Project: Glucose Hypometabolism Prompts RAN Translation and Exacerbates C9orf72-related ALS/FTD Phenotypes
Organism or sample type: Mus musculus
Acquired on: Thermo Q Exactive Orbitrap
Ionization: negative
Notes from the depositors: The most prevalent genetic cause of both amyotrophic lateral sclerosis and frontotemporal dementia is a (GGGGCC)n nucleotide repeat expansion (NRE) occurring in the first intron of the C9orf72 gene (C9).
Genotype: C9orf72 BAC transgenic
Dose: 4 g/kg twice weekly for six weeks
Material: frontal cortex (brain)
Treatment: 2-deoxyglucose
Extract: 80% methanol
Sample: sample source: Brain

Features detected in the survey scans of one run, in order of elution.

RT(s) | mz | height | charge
613 | 145.052 | 1.3e5 | -
613 | 147.946 | 7.6e4 | -
613 | 88.988 | 4.7e4 | -
613 | 127.897 | 4.6e4 | -
613 | 896.077 | 4.0e4 | -
614 | 294.993 | 3.0e5 | -
614 | 109.041 | 2.7e5 | -
614 | 125.035 | 2.1e5 | -
614 | 289.983 | 1.4e5 | -
614 | 181.038 | 9.8e4 | -
614 | 144.823 | 8.7e4 | -
614 | 131.071 | 5.2e4 | -
616 | 163.025 | 2.2e5 | -
616 | 122.025 | 2.0e5 | -
616 | 811.587 | 1.0e5 | -
616 | 94.030 | 6.7e4 | -
616 | 937.603 | 6.1e4 | -
616 | 188.056 | 2.8e4 | -
617 | 292.059 | 3.3e5 | -
617 | 123.999 | 3.0e5 | -
617 | 205.072 | 2.6e5 | -
617 | 118.918 | 1.2e5 | -
617 | 307.067 | 1.1e5 | -
617 | 106.980 | 1.0e5 | -
617 | 128.007 | 8.8e4 | -
617 | 101.072 | 7.6e4 | -
617 | 145.303 | 7.4e4 | -
617 | 300.020 | 7.4e4 | -
617 | 253.013 | 7.1e4 | -
618 | 145.109 | 3.3e5 | -
618 | 145.017 | 3.0e5 | -
618 | 521.033 | 1.6e5 | -
618 | 102.060 | 1.4e5 | -
618 | 812.586 | 9.5e4 | -
618 | 396.018 | 8.1e4 | -
618 | 102.084 | 8.0e4 | -
618 | 115.076 | 7.8e4 | -
618 | 128.003 | 5.6e4 | -
619 | 84.045 | 2.7e5 | -
619 | 250.020 | 2.5e5 | -
619 | 999.109 | 1.5e5 | -
619 | 136.991 | 1.3e5 | -
619 | 273.000 | 9.7e4 | -
619 | 646.048 | 7.2e4 | -
619 | 334.045 | 6.6e4 | -
619 | 812.088 | 4.0e4 | -
619 | 937.104 | 3.7e4 | -
619 | 81.953 | 3.1e4 | -
620 | 123.020 | 1.4e5 | -
620 | 106.981 | 1.0e5 | -
620 | 936.602 | 1.0e5 | -
620 | 281.996 | 8.5e4 | -
620 | 125.965 | 4.5e4 | -
622 | 254.034 | 8.9e4 | -
622 | 335.095 | 8.2e4 | -
622 | 382.075 | 6.1e4 | -
622 | 376.032 | 5.5e4 | -
622 | 128.047 | 5.2e4 | -
622 | 106.977 | 3.2e4 | -
623 | 102.083 | 8.1e4 | -
623 | 286.978 | 7.6e4 | -
623 | 126.040 | 5.2e4 | -
623 | 239.140 | 5.2e4 | -
624 | 415.103 | 2.9e5 | 1
624 | 403.555 | 2.7e5 | 2
624 | 290.088 | 1.5e5 | -
624 | 293.997 | 9.7e4 | -
624 | 221.984 | 5.8e4 | -
624 | 288.120 | 4.9e4 | -
625 | 266.070 | 9.6e4 | -
625 | 808.119 | 6.8e4 | -
625 | 108.046 | 5.7e4 | -
625 | 122.976 | 4.4e4 | -
626 | 151.051 | 7.8e4 | -
626 | 100.040 | 4.0e4 | -
626 | 558.128 | 4.0e4 | -
626 | 896.077 | 3.8e4 | -
626 | 149.945 | 3.3e4 | -
627 | 115.004 | 3.7e5 | -
627 | 170.046 | 6.7e4 | -
627 | 151.061 | 6.4e4 | -
627 | 95.025 | 5.0e4 | -
627 | 119.976 | 4.2e4 | -
627 | 401.946 | 3.6e4 | -
627 | 213.026 | 2.9e4 | -
629 | 318.030 | 1.1e5 | -
629 | 364.092 | 1.0e5 | -
629 | 168.043 | 6.2e4 | -
629 | 318.039 | 5.7e4 | -
629 | 124.198 | 5.1e4 | -
629 | 393.115 | 4.7e4 | -
629 | 150.056 | 3.9e4 | -
629 | 346.056 | 3.8e4 | -
629 | 305.081 | 3.6e4 | -
629 | 112.015 | 3.4e4 | -
629 | 125.043 | 3.0e4 | -
629 | 129.031 | 2.8e4 | -
630 | 314.019 | 1.9e5 | -
630 | 173.082 | 1.5e5 | -
630 | 315.050 | 1.2e5 | -
630 | 346.093 | 8.3e4 | -
630 | 166.029 | 7.0e4 | -
630 | 234.034 | 6.8e4 | -
630 | 697.095 | 5.6e4 | -
630 | 245.114 | 5.1e4 | -
630 | 490.050 | 4.9e4 | -
630 | 199.001 | 4.5e4 | -
630 | 610.166 | 4.2e4 | -
630 | 498.109 | 3.9e4 | -
630 | 150.020 | 3.1e4 | -
630 | 336.105 | 2.9e4 | -
630 | 149.045 | 2.7e4 | -
631 | 299.969 | 1.7e5 | -
631 | 298.972 | 1.6e5 | 1
631 | 319.027 | 1.2e5 | -
631 | 500.126 | 8.7e4 | -
631 | 264.109 | 8.0e4 | -
631 | 116.047 | 5.5e4 | -
631 | 371.974 | 4.4e4 | -
631 | 214.833 | 3.5e4 | -
631 | 263.041 | 3.4e4 | -
631 | 157.062 | 3.3e4 | -
631 | 212.835 | 3.1e4 | -
631 | 127.076 | 3.0e4 | -
631 | 432.129 | 2.8e4 | -
632 | 375.950 | 1.6e5 | -
632 | 372.971 | 1.6e5 | -
632 | 466.123 | 1.3e5 | -
632 | 127.897 | 6.5e4 | -
632 | 215.056 | 4.0e4 | -
632 | 182.046 | 3.4e4 | -
632 | 155.035 | 3.4e4 | -
632 | 203.056 | 3.0e4 | -
632 | 116.929 | 2.6e4 | -
633 | 113.036 | 2.7e5 | -
633 | 235.954 | 1.7e5 | -
633 | 232.979 | 1.3e5 | -
633 | 263.071 | 1.0e5 | -
633 | 125.900 | 9.9e4 | -
633 | 237.019 | 6.5e4 | -
633 | 173.957 | 4.4e4 | -
633 | 545.172 | 4.4e4 | -
633 | 912.131 | 3.6e4 | -
633 | 174.955 | 3.6e4 | -
633 | 485.151 | 3.2e4 | -
633 | 120.013 | 3.1e4 | -
633 | 119.069 | 2.9e4 | -
635 | 787.116 | 2.3e5 | 1
635 | 170.997 | 2.2e5 | -
635 | 321.083 | 1.8e5 | -
635 | 323.073 | 1.5e5 | -
635 | 194.906 | 1.2e5 | -
635 | 184.061 | 9.8e4 | -
635 | 305.063 | 9.7e4 | 1
635 | 140.072 | 8.0e4 | -
635 | 88.988 | 7.0e4 | -
635 | 143.046 | 6.4e4 | -
635 | 132.030 | 4.8e4 | -
635 | 281.015 | 4.8e4 | -
635 | 207.014 | 3.7e4 | -
635 | 808.171 | 3.5e4 | -
635 | 464.108 | 3.5e4 | -
635 | 389.985 | 3.3e4 | -
635 | 313.931 | 3.0e4 | -
635 | 229.072 | 2.9e4 | -
635 | 124.991 | 2.7e4 | -
635 | 220.083 | 2.6e4 | -
636 | 99.006 | 2.1e5 | -
636 | 256.050 | 1.3e5 | -
636 | 100.004 | 9.8e4 | -
636 | 253.031 | 8.4e4 | -
636 | 284.941 | 8.3e4 | -
636 | 503.162 | 6.3e4 | -
636 | 378.097 | 5.2e4 | -
636 | 323.098 | 4.8e4 | -
636 | 628.177 | 4.3e4 | -
636 | 401.130 | 4.2e4 | -
636 | 809.098 | 4.1e4 | -
636 | 119.030 | 3.9e4 | -
636 | 140.986 | 3.8e4 | -
636 | 248.041 | 3.0e4 | -
636 | 87.045 | 2.8e4 | -
636 | 191.011 | 2.6e4 | -
637 | 283.030 | 3.1e5 | -
637 | 304.071 | 2.9e5 | -
637 | 383.047 | 2.9e5 | 1
637 | 381.031 | 1.9e5 | -
637 | 303.003 | 1.8e5 | -
637 | 80.965 | 1.3e5 | -
637 | 73.570 | 1.0e5 | -
637 | 282.034 | 9.1e4 | -
637 | 187.061 | 8.6e4 | -
637 | 305.012 | 7.1e4 | -
637 | 210.034 | 6.4e4 | -
637 | 179.035 | 5.2e4 | -
637 | 73.569 | 4.9e4 | -
637 | 744.105 | 4.8e4 | -
637 | 154.087 | 4.4e4 | -
637 | 154.947 | 4.0e4 | -
637 | 382.996 | 3.9e4 | -
